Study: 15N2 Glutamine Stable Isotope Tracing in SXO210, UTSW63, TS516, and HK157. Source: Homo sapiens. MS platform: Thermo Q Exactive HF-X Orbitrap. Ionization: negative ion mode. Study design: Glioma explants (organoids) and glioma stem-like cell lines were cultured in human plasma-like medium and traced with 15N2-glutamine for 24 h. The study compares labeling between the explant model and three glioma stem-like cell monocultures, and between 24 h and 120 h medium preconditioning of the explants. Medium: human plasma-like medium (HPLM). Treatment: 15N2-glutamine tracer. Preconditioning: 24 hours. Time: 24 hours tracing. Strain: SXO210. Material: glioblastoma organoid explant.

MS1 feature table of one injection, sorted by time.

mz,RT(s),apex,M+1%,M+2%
79.957,798,4.8e4,-,-
410.928,798,4.1e4,-,-
114.019,799,2.1e5,-,-
154.960,799,1.9e5,-,-
124.004,799,8.7e4,-,-
139.007,799,8.0e4,-,-
300.490,799,6.2e4,-,-
100.010,799,4.4e4,-,-
72.009,800,8.4e4,-,-
204.913,800,7.0e4,-,-
238.108,800,6.2e4,-,-
224.165,800,5.4e4,-,-
165.042,800,5.0e4,-,-
94.993,801,4.0e5,-,-
162.982,801,2.9e5,-,-
76.970,801,2.3e5,-,-
165.036,801,1.6e5,-,-
90.971,801,1.3e5,-,-
155.037,801,6.9e4,-,-
128.035,802,5.4e5,-,-
124.007,802,2.4e5,-,-
262.955,802,1.5e5,-,-
340.924,802,1.3e5,-,-
99.009,802,1.0e5,-,-
194.910,802,8.3e4,-,-
174.962,802,7.2e4,-,-
233.978,802,6.6e4,-,-
550.861,802,5.5e4,-,-
83.025,802,5.3e4,-,-
362.906,802,4.4e4,-,-
121.054,804,3.2e5,-,-
119.011,804,1.2e5,-,-
132.030,804,9.5e4,-,-
352.997,804,7.3e4,-,-
89.026,804,7.1e4,-,-
185.118,804,7.0e4,-,-
234.921,804,5.5e4,-,-
572.843,804,5.3e4,-,-
474.866,804,5.3e4,-,-
94.038,804,5.0e4,-,-
120.021,804,4.9e4,-,-
270.101,805,6.1e5,-,-
284.267,805,1.8e5,-,-
235.953,805,1.1e5,-,-
353.028,805,1.1e5,-,-
165.579,805,8.8e4,-,-
92.975,805,7.4e4,-,-
242.985,805,5.3e4,-,-
154.014,805,4.8e4,-,-
247.022,805,4.4e4,-,-
168.050,805,4.4e4,-,-
208.934,806,4.6e5,-,-
325.184,806,2.4e5,-,-
210.931,806,2.4e5,-,-
220.944,806,1.6e5,-,-
118.992,806,1.4e5,-,-
242.176,806,1.0e5,-,-
157.050,806,7.9e4,-,-
150.002,806,6.1e4,-,-
438.900,806,5.4e4,-,-
370.868,806,5.2e4,-,-
127.003,806,4.8e4,-,-
101.024,807,5.9e5,-,-
156.001,807,2.8e5,-,-
119.011,807,1.7e5,-,-
144.992,807,1.5e5,-,-
297.153,807,1.0e5,-,-
140.986,807,8.3e4,-,-
238.994,807,7.4e4,-,-
139.975,807,5.8e4,-,-
255.238,807,4.0e4,-,-
114.936,808,3.5e5,-,-
220.887,808,7.0e4,-,-
281.248,808,5.5e4,-,-
156.030,808,4.7e4,-,-
233.154,808,4.6e4,-,-
299.026,808,4.0e4,-,-
88.040,809,2.2e5,-,-
102.064,809,1.4e5,-,-
157.006,809,8.0e4,-,-
180.088,809,6.7e4,-,-
154.966,809,6.5e4,-,-
538.860,809,5.0e4,-,-
318.921,809,4.2e4,-,-
149.944,810,8.8e4,-,-
196.983,810,8.4e4,-,-
218.986,810,7.8e4,-,-
94.030,810,7.2e4,-,-
214.833,810,7.1e4,-,-
259.921,810,6.1e4,-,-
335.902,810,5.8e4,-,-
123.904,810,5.0e4,-,-
174.955,812,2.2e5,-,-
165.037,812,1.4e5,-,-
145.050,812,1.0e5,-,-
127.897,812,9.2e4,-,-
236.918,812,8.4e4,-,-
112.040,812,6.8e4,-,-
351.860,812,6.2e4,-,-
252.884,812,5.9e4,-,-
